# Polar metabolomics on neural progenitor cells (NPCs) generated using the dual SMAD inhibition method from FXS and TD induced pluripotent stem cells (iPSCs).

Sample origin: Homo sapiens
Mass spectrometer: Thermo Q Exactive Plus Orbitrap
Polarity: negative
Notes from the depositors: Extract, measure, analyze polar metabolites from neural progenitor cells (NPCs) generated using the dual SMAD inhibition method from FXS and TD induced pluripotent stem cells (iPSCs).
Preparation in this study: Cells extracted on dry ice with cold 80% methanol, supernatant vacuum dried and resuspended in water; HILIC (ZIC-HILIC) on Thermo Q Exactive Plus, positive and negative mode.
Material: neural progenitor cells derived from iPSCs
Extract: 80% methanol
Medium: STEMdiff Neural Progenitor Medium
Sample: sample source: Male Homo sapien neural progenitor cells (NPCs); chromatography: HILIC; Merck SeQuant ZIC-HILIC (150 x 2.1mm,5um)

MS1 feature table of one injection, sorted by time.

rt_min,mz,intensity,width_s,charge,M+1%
5.79,382.129,2.0e5,7,-,-
5.79,126.904,1.4e5,7,-,-
5.79,419.043,4.1e5,11,1,21
5.79,275.047,1.5e5,37,-,-
5.81,203.082,9.1e5,14,-,-
5.81,499.167,3.8e5,17,-,-
5.81,179.093,1.9e5,18,-,-
5.81,163.069,1.9e5,14,-,-
5.81,181.051,1.7e5,8,-,-
5.81,175.098,1.7e5,24,-,-
5.81,254.116,1.6e5,30,-,-
5.81,160.087,1.4e5,8,-,-
5.81,165.066,1.4e5,7,-,-
5.81,300.122,1.3e5,11,-,-
5.81,271.131,1.3e5,12,-,-
5.81,498.176,8.7e5,30,-,-
5.81,437.053,1.9e5,10,1,18
5.81,241.121,1.8e5,11,-,-
5.83,187.072,9.3e5,14,-,-
5.83,336.058,5.3e5,10,1,11
5.83,119.035,2.2e5,28,-,-
5.86,384.145,2.5e5,10,1,16
5.86,85.003,2.2e5,14,-,-
5.86,91.039,1.8e5,53,-,-
5.86,190.035,1.7e5,20,-,-
5.86,519.155,1.6e5,14,1,22
5.88,149.071,2.2e5,53,-,-
5.88,102.018,1.7e5,6,-,-
5.88,101.982,1.4e5,6,-,-
5.88,283.131,1.4e5,13,-,-
5.88,195.088,1.4e5,7,-,-
5.88,185.057,1.4e5,7,-,-
5.88,205.109,1.3e5,9,-,-
5.88,157.086,1.3e5,10,-,-
5.88,126.055,1.3e5,6,-,-
5.88,489.035,2.3e5,27,1,21
5.88,228.052,1.3e5,16,-,-
5.90,117.020,9.2e5,7,-,-
5.90,135.030,8.6e5,18,-,-
5.90,135.019,5.7e5,21,-,-
5.90,199.073,5.5e5,23,-,-
5.90,84.044,5.1e5,16,-,-
5.90,109.003,3.9e5,9,-,-
5.90,115.029,3.3e5,68,-,-
5.90,141.029,3.1e5,16,-,-
5.90,124.014,3.1e5,18,-,-
5.90,299.066,3.0e5,25,-,-
5.90,139.014,2.8e5,14,-,-
5.90,121.003,2.6e5,16,-,-
5.90,220.084,2.4e5,16,-,-
5.90,215.057,2.3e5,11,-,-
5.90,127.014,2.3e5,11,-,-
5.90,156.041,2.2e5,13,-,-
5.90,83.032,2.1e5,11,-,-
5.90,186.067,2.0e5,10,-,-
5.90,148.070,1.9e5,18,-,-
5.90,176.065,1.9e5,18,-,-
5.90,170.071,1.9e5,17,-,-
5.90,188.046,1.8e5,18,-,-
5.90,175.025,1.8e5,16,-,-
5.90,214.109,1.8e5,16,-,-
5.90,148.014,1.7e5,18,-,-
5.90,129.045,1.7e5,16,-,-
5.90,126.066,1.6e5,10,-,-
5.90,195.067,1.6e5,11,-,-
5.90,193.036,1.4e5,33,-,-
5.90,174.086,1.4e5,10,-,-
5.90,167.045,1.4e5,10,-,-
5.90,103.029,1.3e5,6,-,-
5.91,320.062,4.2e5,17,1,13
5.91,352.064,1.4e5,19,-,-
5.93,76.987,3.8e5,38,-,-
5.93,108.032,3.3e5,50,-,-
5.93,137.071,3.2e5,71,-,-
5.93,176.001,3.0e5,13,-,-
5.93,209.067,2.4e5,16,-,-
5.93,204.052,2.1e5,7,-,-
5.93,227.093,2.1e5,16,-,-
5.93,103.998,2.0e5,16,-,-
5.93,135.970,1.6e5,28,-,-
5.93,169.061,1.3e5,14,-,-
5.95,406.127,5.5e5,11,1,15
5.95,104.034,4.6e5,14,-,-
5.95,168.027,3.3e5,17,-,-
5.95,315.081,2.6e5,11,1,9
5.97,124.990,1.1e6,13,-,-
5.97,100.998,7.7e5,6,-,-
5.97,203.067,3.1e5,20,-,-
5.98,339.076,1.9e5,16,-,-
6.00,167.034,3.2e5,13,-,-
6.00,320.011,2.9e5,15,-,-
6.00,256.095,1.9e5,30,-,-
6.00,102.055,1.9e5,47,-,-
6.00,103.039,1.6e5,14,-,-
6.00,208.020,1.3e5,7,-,-
6.02,117.019,6.6e5,7,-,-
6.02,124.058,2.0e5,61,-,-
6.02,94.037,1.8e5,20,-,-
6.05,124.047,1.9e5,33,-,-
6.09,182.963,1.5e5,19,-,-
